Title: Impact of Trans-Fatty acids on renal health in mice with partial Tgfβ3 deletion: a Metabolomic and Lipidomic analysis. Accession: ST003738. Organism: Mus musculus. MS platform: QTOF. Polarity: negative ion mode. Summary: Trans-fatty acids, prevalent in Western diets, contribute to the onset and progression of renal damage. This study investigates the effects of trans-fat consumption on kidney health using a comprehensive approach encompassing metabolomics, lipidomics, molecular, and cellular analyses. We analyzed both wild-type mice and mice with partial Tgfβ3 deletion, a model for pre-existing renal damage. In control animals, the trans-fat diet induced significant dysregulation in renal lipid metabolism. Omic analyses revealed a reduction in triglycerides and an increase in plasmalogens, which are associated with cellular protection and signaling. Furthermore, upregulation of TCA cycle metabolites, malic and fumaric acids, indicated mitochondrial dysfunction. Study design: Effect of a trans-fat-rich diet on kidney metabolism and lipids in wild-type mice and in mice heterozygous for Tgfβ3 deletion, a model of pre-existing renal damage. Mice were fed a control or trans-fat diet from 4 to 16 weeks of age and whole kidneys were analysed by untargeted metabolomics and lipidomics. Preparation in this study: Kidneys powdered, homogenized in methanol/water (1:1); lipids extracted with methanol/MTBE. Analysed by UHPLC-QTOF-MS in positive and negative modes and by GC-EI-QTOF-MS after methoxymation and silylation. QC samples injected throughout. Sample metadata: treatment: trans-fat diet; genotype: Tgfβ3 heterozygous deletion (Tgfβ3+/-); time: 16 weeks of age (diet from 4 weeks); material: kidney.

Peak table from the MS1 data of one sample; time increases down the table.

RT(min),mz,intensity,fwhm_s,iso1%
29.42,488.965,1.1e3,52,-
29.42,472.835,9.9e2,63,-
29.43,165.938,1.2e3,103,-
29.43,294.886,9.7e2,42,-
29.45,370.002,1.8e3,201,-
29.45,290.934,1.2e3,31,-
29.47,854.968,9.3e2,56,-
29.47,274.864,8.8e2,11,-
29.48,233.944,9.1e2,22,-
29.50,528.971,9.8e2,22,-
29.50,650.864,9.6e2,29,-
29.50,308.907,9.4e2,65,-
29.50,269.131,8.9e2,6,-
29.52,458.863,1.1e3,69,-
29.52,376.949,9.1e2,10,-
29.53,340.204,9.2e2,76,-
29.55,524.975,9.4e2,43,-
29.55,384.864,9.2e2,58,-
29.57,178.954,1.3e3,51,-
29.57,236.928,1.0e3,13,-
29.58,151.894,9.9e2,24,-
29.58,268.983,9.6e2,40,-
29.58,276.900,8.9e2,29,-
29.58,728.806,8.8e2,19,-
29.63,398.911,9.4e2,14,-
29.65,123.005,1.8e3,216,-
29.65,84.939,9.9e2,16,-
29.67,152.898,1.6e3,103,-
29.67,662.955,1.0e3,28,-
29.68,324.888,1.6e3,115,-
29.72,95.953,1.0e3,19,-
29.73,336.859,1.3e3,8,-
29.73,449.970,1.1e3,147,-
29.73,236.928,9.5e2,8,-
29.73,96.939,9.0e2,13,-
29.73,489.828,8.9e2,19,-
29.75,254.935,2.5e3,295,-
29.75,607.039,9.3e2,22,-
29.78,478.975,9.0e2,131,-
29.80,148.954,1.2e3,37,-
29.80,305.862,1.2e3,22,-
29.80,179.904,1.1e3,64,-
29.82,788.942,2.7e3,428,-
29.82,344.979,1.1e3,90,-
29.82,990.943,1.0e3,266,-
29.82,472.837,9.2e2,36,-
29.82,217.952,9.1e2,69,-
29.82,522.971,9.0e2,9,-
29.83,180.900,2.6e3,117,-
29.83,180.913,1.8e3,103,-
29.83,278.911,1.3e3,223,-
29.83,291.885,1.2e3,33,-
29.83,439.891,1.1e3,24,-
29.83,215.867,1.0e3,9,-
29.85,336.870,1.3e3,16,-
29.85,624.800,9.3e2,21,-
29.87,588.957,1.7e3,441,-
29.88,160.976,2.1e3,6,-
29.88,954.961,1.1e3,73,-
29.88,191.931,1.1e3,7,-
29.90,838.939,2.7e3,399,-
29.90,666.837,1.0e3,93,-
29.90,272.960,1.0e3,34,-
29.90,268.896,9.7e2,86,-
29.90,329.957,9.3e2,38,-
29.92,180.903,2.4e3,15,-
29.92,562.963,1.1e3,157,-
29.92,225.915,8.9e2,41,-
29.93,596.007,1.2e3,260,-
29.93,305.863,9.6e2,9,-
29.93,754.075,9.4e2,224,-
29.95,338.984,3.2e3,303,-
29.98,353.858,9.5e2,29,-
30.00,162.839,2.4e3,409,-
30.00,147.011,1.3e3,755,-
30.00,303.882,1.0e3,36,-
30.02,738.946,2.8e3,446,-
30.02,500.975,9.1e2,63,-
30.02,460.000,9.1e2,41,-
30.03,219.966,1.5e3,273,-
30.03,730.050,1.0e3,90,-
30.03,482.814,9.1e2,25,-
30.05,250.145,9.4e2,26,-
30.07,248.885,9.7e2,27,-
30.08,938.933,2.0e3,347,-
30.08,178.977,1.2e3,43,-
30.08,191.931,1.2e3,9,-
30.08,352.920,1.0e3,17,-
30.08,556.815,8.9e2,52,-
30.10,612.959,9.9e2,144,-
30.10,363.924,9.6e2,10,-
30.10,670.029,9.1e2,109,-
30.12,162.933,9.3e2,54,-
30.13,305.915,1.0e3,14,-
30.15,262.911,1.2e3,80,-
30.15,199.900,1.2e3,151,-
30.15,144.923,8.7e2,6,-
30.17,532.019,2.2e3,295,-
30.17,188.933,1.5e3,53,-
30.17,308.905,9.6e2,7,-
30.17,131.968,9.6e2,30,-
30.17,488.965,9.4e2,113,-
30.18,188.947,1.6e3,17,-
30.18,151.896,1.1e3,23,-
30.20,474.841,1.1e3,69,-
30.23,119.932,1.4e3,178,-
30.25,375.951,2.8e3,277,-
30.25,533.020,1.1e3,124,-
30.27,250.145,9.5e2,9,-
30.27,294.888,9.4e2,12,-
30.27,179.904,9.4e2,37,-
30.27,232.892,9.0e2,15,-
30.28,521.991,1.5e3,181,-
30.28,413.886,9.7e2,9,-
30.28,522.972,9.4e2,23,-
30.30,134.987,9.6e2,8,-
30.32,478.975,1.0e3,16,-
30.33,324.886,1.4e3,8,-
30.33,191.930,1.3e3,6,-
30.35,678.962,9.4e2,10,-
30.37,143.937,1.8e3,112,-
30.37,482.815,1.0e3,97,-
30.37,174.908,9.0e2,27,-
30.37,650.865,8.8e2,60,-
30.38,131.996,1.3e3,71,-
30.40,350.860,1.1e3,78,-
30.40,1049.934,1.1e3,226,-
30.42,299.934,2.1e3,294,-
30.43,233.931,1.2e3,26,-
30.43,207.920,1.2e3,36,-
30.43,352.920,8.8e2,31,-
30.47,328.956,2.9e3,194,33
30.47,336.859,1.1e3,7,-
30.47,351.908,9.3e2,24,-
30.48,162.933,9.1e2,12,-
30.50,92.903,1.2e3,107,-
30.50,305.863,9.6e2,10,-
30.50,363.929,9.4e2,37,-
30.52,336.878,1.2e3,20,-
30.52,178.993,9.8e2,51,-
30.53,272.865,9.6e2,12,-
30.55,191.930,1.3e3,18,-
30.57,188.947,1.3e3,33,-
30.57,151.894,1.1e3,39,-
30.57,291.884,1.1e3,22,-
30.57,474.841,1.0e3,40,-
30.57,339.875,9.0e2,12,-
30.57,472.968,8.7e2,34,-
30.58,336.873,1.1e3,16,-
30.60,275.904,1.7e3,692,-
30.60,295.990,1.0e3,53,-
30.62,236.949,9.0e2,31,-
30.63,374.955,1.8e3,281,-
30.65,310.963,1.3e3,250,-
30.67,385.981,1.9e3,296,-
30.67,207.921,1.1e3,21,-
30.67,290.935,1.0e3,63,-
30.70,365.889,1.4e3,117,-
30.70,265.971,1.2e3,277,-
30.72,439.889,1.1e3,47,-
30.72,105.014,1.0e3,60,-
30.73,204.956,1.1e3,6,-
30.73,330.895,1.0e3,10,-
30.75,250.982,9.3e2,41,-
30.75,367.905,9.1e2,18,-
30.77,188.942,1.1e3,9,-
30.78,94.918,1.9e3,78,-
30.78,1047.936,1.5e3,405,-
30.78,117.936,1.1e3,12,-
30.78,1038.927,1.1e3,266,-
30.78,468.832,1.1e3,108,-
30.78,804.068,1.0e3,240,-
30.78,846.957,9.2e2,100,-
30.80,294.992,2.7e3,304,-
30.80,896.954,8.9e2,24,-
30.82,728.807,8.8e2,40,-
30.83,306.913,1.6e3,171,-
30.83,182.898,1.5e3,168,-
30.83,376.950,9.5e2,39,-
30.85,130.888,1.6e3,707,-
30.87,888.936,2.4e3,364,-
30.87,172.868,1.7e3,162,-
30.87,339.988,1.2e3,293,-
30.87,458.863,9.7e2,16,-
30.87,528.971,9.5e2,41,-
30.87,305.916,8.8e2,23,-
30.88,666.837,1.0e3,25,-
30.88,191.000,9.9e2,30,-
30.88,276.898,9.4e2,7,-
30.90,290.933,1.1e3,9,-
30.90,308.860,9.0e2,15,-
30.92,255.010,1.8e3,259,-
30.92,263.868,1.4e3,14,-
30.92,680.057,1.2e3,303,69
30.92,170.912,1.0e3,14,-
30.92,598.851,9.8e2,41,-
30.93,180.899,2.5e3,13,-
30.93,180.913,1.6e3,13,-
30.93,222.950,1.3e3,48,-
30.93,878.087,9.4e2,196,-
30.95,128.878,3.2e3,494,-
30.95,180.905,2.3e3,24,-
30.95,459.001,1.4e3,298,-
30.95,188.933,1.3e3,7,-
30.95,226.997,1.0e3,16,-
30.95,310.861,9.3e2,34,-
30.95,305.861,9.2e2,12,-
30.97,329.029,2.1e3,189,-
30.97,178.953,1.5e3,68,-
30.97,660.821,1.1e3,68,-
30.97,740.960,1.0e3,38,-
30.97,272.867,1.0e3,22,-
30.98,95.953,9.1e2,12,-
31.00,162.932,1.1e3,30,-
31.03,384.983,3.3e3,297,-
31.03,131.968,1.0e3,45,-
31.05,96.939,1.0e3,80,-
31.07,268.897,8.8e2,10,-
31.08,336.872,1.1e3,7,-
31.08,274.864,9.1e2,7,-
31.08,233.930,8.8e2,7,-
31.10,218.869,2.8e3,698,-
31.10,188.934,1.3e3,5,-
31.12,99.945,2.0e3,657,-
31.12,730.050,9.8e2,64,-
31.12,305.916,8.9e2,21,-
31.12,512.967,8.8e2,24,-
31.15,268.982,1.1e3,116,-
31.15,411.880,1.0e3,16,-
31.15,291.885,9.9e2,63,-
31.15,474.978,9.3e2,11,-
31.17,180.913,1.9e3,8,-
31.17,263.870,1.4e3,7,-
31.18,207.920,1.3e3,86,-
31.20,262.912,9.8e2,26,-
31.20,572.962,9.6e2,91,-
31.22,447.973,1.9e3,189,-
31.22,353.857,1.1e3,27,-
31.23,606.038,1.5e3,301,-
31.23,305.862,9.4e2,14,-
31.23,233.945,9.1e2,24,-
31.25,1065.991,1.1e3,320,-
31.25,952.105,9.3e2,76,-
31.27,507.875,9.1e2,8,-
31.28,164.928,3.3e3,522,-
31.28,178.977,1.2e3,25,-
31.28,173.909,1.0e3,25,-
31.30,160.976,2.3e3,9,-
31.30,290.936,9.8e2,13,-
31.30,352.921,8.7e2,36,-
31.32,308.907,1.0e3,47,-
31.32,762.949,9.8e2,96,-
31.32,874.943,9.1e2,105,-
31.32,250.982,9.0e2,47,-
31.33,180.900,2.8e3,65,-
31.33,480.879,9.1e2,11,-
31.35,294.887,1.2e3,101,-
31.35,576.861,9.3e2,31,-
31.35,624.799,8.8e2,31,-
31.37,100.953,2.8e3,10,-
31.37,988.930,1.5e3,372,-
31.37,195.948,8.9e2,57,-
31.38,478.975,9.6e2,69,-
31.40,226.997,9.2e2,12,-
31.42,184.920,9.4e2,30,-
31.43,353.856,9.0e2,12,-
31.45,122.931,1.7e3,116,-
31.45,321.895,1.1e3,39,-
31.45,295.987,9.6e2,15,-
31.47,219.966,1.3e3,44,-
31.47,522.969,1.0e3,25,-
31.47,128.997,9.6e2,9,-
31.47,339.880,9.3e2,10,-
31.47,272.958,8.7e2,12,-
31.48,128.974,1.1e3,67,-
31.48,1030.933,1.0e3,227,-
31.50,336.876,1.3e3,10,-
31.50,191.931,1.2e3,23,-
31.50,236.948,1.1e3,32,-
31.50,854.968,9.5e2,40,-
31.50,310.860,9.5e2,15,-
31.52,225.897,1.0e3,52,-
31.53,105.014,1.1e3,14,-
31.53,266.151,1.1e3,60,-
31.55,160.842,2.4e3,447,-
31.55,188.942,1.3e3,7,-
31.55,1024.950,9.2e2,62,-
31.55,422.971,9.1e2,36,-
31.57,143.937,1.5e3,96,-
31.57,297.901,1.3e3,338,-
31.57,236.928,1.2e3,169,-
31.57,269.131,1.1e3,50,-
31.58,179.904,1.1e3,64,-
31.58,301.931,1.0e3,193,-
31.58,505.803,9.5e2,64,-
31.60,178.953,1.4e3,42,-
31.60,219.951,1.3e3,8,-
31.62,160.976,2.0e3,23,-
31.62,398.884,1.4e3,67,-
31.62,336.868,1.2e3,20,-
31.62,117.936,1.1e3,12,-
31.63,100.953,2.8e3,8,-
31.63,165.938,1.1e3,138,-
31.63,305.861,9.4e2,9,-
31.63,340.204,9.1e2,27,-
31.65,365.888,1.1e3,54,-
31.65,173.909,8.9e2,17,-
31.65,533.020,8.8e2,30,-
31.67,303.883,8.8e2,70,-
31.68,263.868,1.8e3,50,-
31.70,188.947,1.6e3,44,-
31.70,166.924,1.2e3,76,-
31.70,295.990,1.0e3,12,-
31.70,268.897,9.8e2,69,-
31.70,266.151,9.2e2,21,-
31.70,670.027,9.0e2,32,-
31.72,209.927,2.1e3,232,-
31.72,293.987,1.5e3,305,-
31.72,151.894,1.3e3,82,-
31.72,350.860,8.9e2,22,-
31.73,152.979,1.2e3,200,-
31.73,207.918,1.1e3,13,-
31.73,1022.932,9.6e2,121,-
31.75,421.841,1.1e3,685,-
31.75,265.972,1.1e3,40,-
31.75,162.933,1.0e3,13,-
31.75,1028.121,8.9e2,9,-
31.77,180.913,1.9e3,17,-
31.77,131.996,1.1e3,86,-
31.77,351.908,1.1e3,33,-
31.77,95.952,1.1e3,15,-
31.77,290.936,9.8e2,43,-
31.77,308.860,8.9e2,18,-
31.78,152.899,1.6e3,93,-
31.78,449.971,9.5e2,25,-
31.80,211.918,1.9e3,343,-
31.80,219.952,1.4e3,32,-
31.80,366.905,1.2e3,47,-
31.80,229.916,1.1e3,48,-
31.80,256.935,1.1e3,9,-
31.82,796.961,9.1e2,67,-
31.83,129.976,2.1e3,110,-
31.83,145.897,1.4e3,11,-
31.83,165.937,1.3e3,11,-
31.83,296.989,1.1e3,24,-
31.83,642.960,9.0e2,59,-
31.87,344.979,1.0e3,34,-
31.88,336.861,1.1e3,5,-
31.88,178.992,9.7e2,17,-
31.90,225.026,1.2e3,53,-
31.92,195.947,9.0e2,19,-
31.93,91.022,1.4e3,206,-
31.98,254.929,1.0e3,16,-
31.98,371.901,9.8e2,269,-
31.98,954.961,9.0e2,20,-
32.00,754.074,1.0e3,38,-
32.02,336.870,9.4e2,7,-
32.03,165.041,9.6e2,23,-
32.08,191.945,1.6e3,21,-
32.08,250.145,1.1e3,71,-
32.08,172.867,9.8e2,10,-
32.08,170.913,8.9e2,10,-
32.10,812.947,8.8e2,62,-
32.12,718.851,9.8e2,42,-
32.13,439.888,1.2e3,149,-
32.13,650.865,1.0e3,101,-
32.15,473.284,1.1e3,52,-
32.17,233.930,9.4e2,13,-
32.18,588.896,2.3e3,33,-
32.18,666.838,1.5e3,50,-
32.18,336.859,1.3e3,7,-
32.18,724.870,1.3e3,28,-
32.18,178.955,1.0e3,13,-
32.20,802.811,9.2e2,34,-
32.22,452.922,2.6e3,39,-
32.22,582.879,1.4e3,73,-
32.22,461.880,8.8e2,28,-
32.23,734.825,1.2e3,47,-
32.23,136.895,1.0e3,28,-
32.23,152.903,9.6e2,20,-
32.25,643.848,1.0e3,26,-
32.27,656.883,1.7e3,37,-
32.27,148.938,9.2e2,11,-
32.27,507.874,8.8e2,27,-
32.28,196.921,1.5e3,106,-
32.28,466.874,1.3e3,31,-
32.30,520.909,2.4e3,36,-
32.30,668.838,1.6e3,29,-
32.30,397.893,1.0e3,6,-
32.32,188.933,1.7e3,44,-
32.32,670.835,8.9e2,30,-
32.33,462.879,2.0e3,59,-
32.33,598.852,1.5e3,55,-
32.35,398.887,2.5e3,35,-
32.35,325.906,2.3e3,125,-
32.37,262.912,1.4e3,38,-
32.37,678.795,1.3e3,28,-
32.37,736.824,1.1e3,31,-
32.37,480.825,8.9e2,15,-
32.38,532.865,1.3e3,33,-
